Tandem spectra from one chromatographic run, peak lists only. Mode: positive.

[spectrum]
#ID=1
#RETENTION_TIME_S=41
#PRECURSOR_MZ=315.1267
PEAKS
> 105.0325 = 144
> 149.0573 = 999
> 150.0627 = 144
> 194.9945 = 80
> 196.9598 = 59
> 272.9777 = 59
> 275.0065 = 48

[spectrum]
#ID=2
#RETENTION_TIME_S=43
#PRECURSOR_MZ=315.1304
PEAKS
> 105.0290 = 178
> 105.1144 = 32
> 149.0576 = 999
> 150.0638 = 104
> 177.0115 = 46
> 186.9252 = 52
> 194.9969 = 50
> 213.0058 = 90
> 217.1599 = 34
> 222.8705 = 34
> 232.9768 = 38
> 254.9129 = 52

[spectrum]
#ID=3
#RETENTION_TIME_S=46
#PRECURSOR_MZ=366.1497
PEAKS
> 164.9288 = 999
> 212.9158 = 551
> 285.9480 = 896
> 314.9386 = 896
> 315.0394 = 655
> 360.2538 = 724

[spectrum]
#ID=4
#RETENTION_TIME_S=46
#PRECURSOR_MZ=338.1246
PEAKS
> 142.1126 = 629
> 197.9995 = 666
> 220.9319 = 999
> 248.9023 = 703
> 305.8556 = 740
> 312.9512 = 592

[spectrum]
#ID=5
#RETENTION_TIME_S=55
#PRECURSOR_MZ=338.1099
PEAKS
> 238.0373 = 55
> 238.9387 = 73
> 258.9630 = 99
> 260.0407 = 50
> 268.8671 = 52
> 279.0268 = 55
> 297.9342 = 108
> 313.9236 = 52
> 338.1100 = 999

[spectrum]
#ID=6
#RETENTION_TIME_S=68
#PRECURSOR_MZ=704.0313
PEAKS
> 303.8720 = 30
> 328.0010 = 33
> 332.9580 = 35
> 491.7918 = 38
> 501.7132 = 41
> 504.6975 = 38
> 526.7119 = 33
> 569.3109 = 38
> 584.7110 = 52
> 592.7327 = 31
> 602.0352 = 42
> 609.7221 = 56
> 636.7786 = 52
> 644.0118 = 999
> 644.0916 = 30
> 645.0178 = 154
> 646.0018 = 40
> 650.0119 = 41

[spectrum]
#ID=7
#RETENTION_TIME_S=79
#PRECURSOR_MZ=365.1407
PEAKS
> 83.0159 = 111
> 175.0527 = 68
> 262.8718 = 92
> 277.9070 = 68
> 280.9718 = 52
> 365.1380 = 999

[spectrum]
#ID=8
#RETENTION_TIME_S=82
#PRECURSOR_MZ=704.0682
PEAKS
> 282.8784 = 33
> 306.8388 = 46
> 323.9686 = 30
> 397.1155 = 32
> 398.8261 = 30
> 399.0776 = 30
> 454.7931 = 42
> 486.7193 = 32
> 602.0217 = 56
> 622.7686 = 48
> 641.0055 = 54
> 644.0084 = 999
> 645.0087 = 157
> 645.8915 = 37

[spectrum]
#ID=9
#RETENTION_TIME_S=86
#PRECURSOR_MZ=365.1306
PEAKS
> 80.9442 = 70
> 83.0176 = 52
> 280.9486 = 49
> 285.2886 = 101
> 286.9120 = 79
> 321.9100 = 55
> 356.4347 = 67
> 365.1347 = 999

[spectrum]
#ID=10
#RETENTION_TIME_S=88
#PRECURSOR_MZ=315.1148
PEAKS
> 105.0318 = 43
> 125.0458 = 49
> 144.9920 = 62
> 149.0573 = 999
> 150.0598 = 144
> 196.9908 = 62
> 213.0018 = 114
> 213.9630 = 60
> 281.1571 = 57
> 289.0519 = 76
> 290.9195 = 51
> 292.8975 = 46
> 299.8819 = 70

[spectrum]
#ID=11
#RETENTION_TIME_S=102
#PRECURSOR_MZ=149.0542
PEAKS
> 99.0012 = 75
> 105.0314 = 170
> 116.9627 = 61
> 149.0558 = 999

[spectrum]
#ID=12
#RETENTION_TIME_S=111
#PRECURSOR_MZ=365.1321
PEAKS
> 205.8461 = 69
> 217.0648 = 59
> 242.9113 = 62
> 266.8895 = 73
> 271.9007 = 111
> 305.9655 = 97
> 318.9114 = 55
> 342.1365 = 90
> 346.9007 = 108
> 352.4010 = 90
> 363.1283 = 62
> 365.1363 = 999

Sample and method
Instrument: maXis
Run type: blank
Project: DrugMetabolism
Tags: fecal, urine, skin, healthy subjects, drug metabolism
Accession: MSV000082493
